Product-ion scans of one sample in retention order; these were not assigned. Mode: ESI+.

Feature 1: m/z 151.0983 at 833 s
Major [>25%]:
88.0051, 97.0103
Moderate [5-25%]:
78.9996, 106.0155, 111.0209, 115.9647, 133.9751, 138.9805
Minor [<5%]:
116.9726

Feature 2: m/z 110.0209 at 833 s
Major [>25%]:
87.0048, 88.0050, 97.0104, 106.0153
Moderate [5-25%]:
74.9984, 93.9399, 96.0103

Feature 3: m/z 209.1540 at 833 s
Major [>25%]:
168.0771, 209.1543
Moderate [5-25%]:
84.9606, 150.0667
Minor [<5%]:
102.9712, 117.9601, 135.9704, 172.1546

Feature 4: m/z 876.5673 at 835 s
Major [>25%]:
86.0971, 146.9816, 625.5184
Moderate [5-25%]:
603.5391, 626.5212
Minor [<5%]:
465.2389, 604.5366

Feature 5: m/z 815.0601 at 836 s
Major [>25%]:
86.0970, 184.0733
Moderate [5-25%]:
125.0001, 185.0770, 502.3295, 506.3602

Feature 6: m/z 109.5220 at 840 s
Major [>25%]:
74.9981, 84.0036, 87.0043, 96.0097, 98.0140
Moderate [5-25%]:
69.0453, 71.9409
Minor [<5%]:
65.9930

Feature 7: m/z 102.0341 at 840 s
Major [>25%]:
59.0611, 60.0452
Moderate [5-25%]:
61.0403
Minor [<5%]:
61.0485

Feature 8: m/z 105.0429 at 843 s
Major [>25%]:
58.0659, 64.0165
Moderate [5-25%]:
61.0403, 95.0495, 105.0450

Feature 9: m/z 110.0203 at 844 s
Major [>25%]:
87.0043, 88.0046, 97.0099
Moderate [5-25%]:
56.9181, 74.9984, 96.0100, 98.0136, 106.0148

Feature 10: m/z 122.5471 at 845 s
Major [>25%]:
56.9656, 79.0184, 88.0237
Moderate [5-25%]:
70.0132, 97.0288

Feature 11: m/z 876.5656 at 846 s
Major [>25%]:
86.0970, 146.9817, 625.5133
Moderate [5-25%]:
603.5304, 626.5189
Minor [<5%]:
749.5027

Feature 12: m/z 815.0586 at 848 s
Major [>25%]:
184.0731
Moderate [5-25%]:
86.0969, 125.0000, 185.0767, 502.3291, 506.3604
Minor [<5%]:
186.0779

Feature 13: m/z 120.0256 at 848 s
Major [>25%]:
60.0451, 85.0285, 87.9697

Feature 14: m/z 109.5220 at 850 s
Major [>25%]:
74.9982, 87.0043, 98.0140
Moderate [5-25%]:
65.9930, 69.0454, 71.9409, 84.0035, 96.0097

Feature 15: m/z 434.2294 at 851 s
Major [>25%]:
77.0424, 79.0216, 91.0579, 93.0371, 105.0734, 337.2056
Moderate [5-25%]:
61.0113, 75.0268, 86.0970, 319.1951

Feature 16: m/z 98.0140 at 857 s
Major [>25%]:
56.0503, 57.0455

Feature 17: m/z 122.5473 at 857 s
Major [>25%]:
56.9656, 79.0185, 88.0237
Moderate [5-25%]:
70.0131, 97.0288

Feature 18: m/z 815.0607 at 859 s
Major [>25%]:
184.0732
Moderate [5-25%]:
86.0969, 125.0000, 185.0767, 502.3285, 506.3612
Minor [<5%]:
186.0775

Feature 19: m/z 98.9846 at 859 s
Major [>25%]:
57.0455, 98.9845
Minor [<5%]:
58.0295

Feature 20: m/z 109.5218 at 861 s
Major [>25%]:
74.9982, 87.0043, 96.0094
Moderate [5-25%]:
65.9929, 71.9407, 84.0034, 98.0139

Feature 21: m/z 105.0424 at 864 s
Major [>25%]:
58.0658, 64.0165
Moderate [5-25%]:
61.0403, 95.0495, 105.0450

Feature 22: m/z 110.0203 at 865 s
Major [>25%]:
87.0043, 88.0045, 96.0096, 97.0098
Moderate [5-25%]:
52.0195, 74.9980, 75.9125, 106.0150

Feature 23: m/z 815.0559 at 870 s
Major [>25%]:
184.0730
Moderate [5-25%]:
86.0969, 124.9999, 185.0767, 502.3274, 506.3605
Minor [<5%]:
186.0775

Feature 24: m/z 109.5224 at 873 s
Major [>25%]:
74.9985, 87.0048, 96.0100
Moderate [5-25%]:
69.0456, 71.9411, 84.0037, 98.0143

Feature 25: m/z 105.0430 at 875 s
Major [>25%]:
58.0661, 64.0168
Moderate [5-25%]:
61.0407, 95.0498, 105.0454

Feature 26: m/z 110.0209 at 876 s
Major [>25%]:
87.0046, 88.0049, 97.0104
Moderate [5-25%]:
74.9985, 84.0038, 96.0102

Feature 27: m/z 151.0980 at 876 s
Major [>25%]:
88.0050, 97.0103
Moderate [5-25%]:
78.9996, 106.0155, 111.0209, 115.9647, 133.9751, 138.9804
Minor [<5%]:
116.9725

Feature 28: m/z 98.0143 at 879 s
Major [>25%]:
56.0505, 57.0457

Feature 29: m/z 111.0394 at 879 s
Major [>25%]:
88.0050, 97.0103, 98.0079
Moderate [5-25%]:
70.0661, 87.0048, 89.0027, 106.0155, 107.0131
Minor [<5%]:
100.0118

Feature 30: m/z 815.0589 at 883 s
Major [>25%]:
184.0740
Moderate [5-25%]:
86.0973, 125.0005, 185.0775, 502.3312
Minor [<5%]:
186.0783, 506.3622

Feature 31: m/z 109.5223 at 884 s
Major [>25%]:
87.0047
Moderate [5-25%]:
69.0455, 71.9412, 74.9985, 77.9995, 84.0038, 96.0099, 98.0142

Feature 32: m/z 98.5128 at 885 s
Major [>25%]:
57.0457

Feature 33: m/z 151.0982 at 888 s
Major [>25%]:
88.0050, 97.0103
Moderate [5-25%]:
78.9996, 106.0155, 111.0209, 115.9647, 133.9752, 138.9805

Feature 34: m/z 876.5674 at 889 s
Major [>25%]:
86.0972, 146.9823, 625.5208
Moderate [5-25%]:
603.5377, 626.5201
Minor [<5%]:
95.0859, 460.3209, 501.1599, 559.0246, 677.0183

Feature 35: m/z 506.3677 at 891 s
Major [>25%]:
86.0973, 163.0156, 506.3617
Moderate [5-25%]:
125.0005, 181.0262, 447.2894

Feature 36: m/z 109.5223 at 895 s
Major [>25%]:
87.0049, 96.0100
Moderate [5-25%]:
69.0456, 71.9411, 74.9985, 84.0038, 98.0143

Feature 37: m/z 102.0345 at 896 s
Major [>25%]:
59.0614, 60.0454
Moderate [5-25%]:
61.0405
Minor [<5%]:
61.0487

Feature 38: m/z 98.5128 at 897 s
Major [>25%]:
57.0457
Minor [<5%]:
58.0298

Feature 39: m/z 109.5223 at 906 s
Major [>25%]:
87.0048, 96.0101
Moderate [5-25%]:
74.9985, 84.0036, 98.0145
Minor [<5%]:
69.0457, 86.0072

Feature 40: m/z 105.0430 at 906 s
Major [>25%]:
64.0167
Moderate [5-25%]:
58.0661, 61.0407, 105.0456
Minor [<5%]:
95.0501

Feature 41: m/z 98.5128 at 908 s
Major [>25%]:
57.0457
Minor [<5%]:
58.0298

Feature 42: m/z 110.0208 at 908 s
Major [>25%]:
87.0049, 88.0051, 97.0101
Moderate [5-25%]:
71.9410, 74.9982, 92.9928, 96.0100, 106.0157

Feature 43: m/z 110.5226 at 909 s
Major [>25%]:
87.0049, 88.0049, 97.0103
Moderate [5-25%]:
96.0099, 106.0154

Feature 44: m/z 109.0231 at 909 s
Major [>25%]:
87.0048, 96.0101
Moderate [5-25%]:
74.9984, 84.0036, 86.0070, 98.0144

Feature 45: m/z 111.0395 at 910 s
Major [>25%]:
87.0048, 88.0050, 97.0103, 98.0079
Moderate [5-25%]:
70.0661, 89.0026, 96.0100, 100.0116, 106.0155
Minor [<5%]:
107.0133

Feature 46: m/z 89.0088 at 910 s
Major [>25%]:
57.0344, 70.0660, 72.0817
Moderate [5-25%]:
60.0455

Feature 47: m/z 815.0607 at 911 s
Major [>25%]:
184.0738
Moderate [5-25%]:
86.0972, 125.0004, 185.0774, 502.3300
Minor [<5%]:
186.0784

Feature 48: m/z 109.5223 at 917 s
Major [>25%]:
87.0048, 96.0100
Moderate [5-25%]:
69.0456, 74.9982, 84.0038, 98.0144
Minor [<5%]:
72.9380, 86.0072

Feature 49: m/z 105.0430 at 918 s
Major [>25%]:
64.0167
Moderate [5-25%]:
58.0661, 61.0406, 95.0498, 105.0453

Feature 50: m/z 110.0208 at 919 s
Major [>25%]:
87.0049, 88.0051, 97.0103
Moderate [5-25%]:
96.0102, 106.0154
Minor [<5%]:
53.9573, 80.9737, 84.0038

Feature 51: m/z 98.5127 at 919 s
Major [>25%]:
57.0457

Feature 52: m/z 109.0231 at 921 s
Major [>25%]:
87.0048, 96.0100
Moderate [5-25%]:
74.9985, 84.0037, 86.0072, 98.0143

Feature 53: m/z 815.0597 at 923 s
Major [>25%]:
184.0738
Moderate [5-25%]:
86.0973, 125.0003, 185.0774, 502.3314
Minor [<5%]:
186.0781, 506.3622

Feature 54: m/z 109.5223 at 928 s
Major [>25%]:
87.0049, 96.0100
Minor [<5%]:
74.9986, 86.0072, 98.0143

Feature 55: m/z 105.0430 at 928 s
Major [>25%]:
58.0661, 64.0167
Moderate [5-25%]:
61.0406, 105.0453
Minor [<5%]:
95.0497

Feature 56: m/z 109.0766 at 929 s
Major [>25%]:
87.0048, 96.0101
Moderate [5-25%]:
74.9985, 86.0070, 98.0144, 109.0767
Minor [<5%]:
84.0038

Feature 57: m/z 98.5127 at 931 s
Major [>25%]:
57.0456

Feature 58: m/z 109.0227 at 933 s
Major [>25%]:
87.0046, 96.0097
Moderate [5-25%]:
74.9983, 84.0036, 86.0068, 98.0141
Minor [<5%]:
77.9991

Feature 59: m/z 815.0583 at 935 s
Major [>25%]:
184.0733
Moderate [5-25%]:
86.0970, 185.0770, 502.3286
Minor [<5%]:
125.0000, 186.0778

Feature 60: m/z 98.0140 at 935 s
Major [>25%]:
56.0503, 57.0456

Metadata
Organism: Equus caballus
Material: blood plasma
Method: dd-MS2 acquisition
Health: equine metabolic syndrome
Data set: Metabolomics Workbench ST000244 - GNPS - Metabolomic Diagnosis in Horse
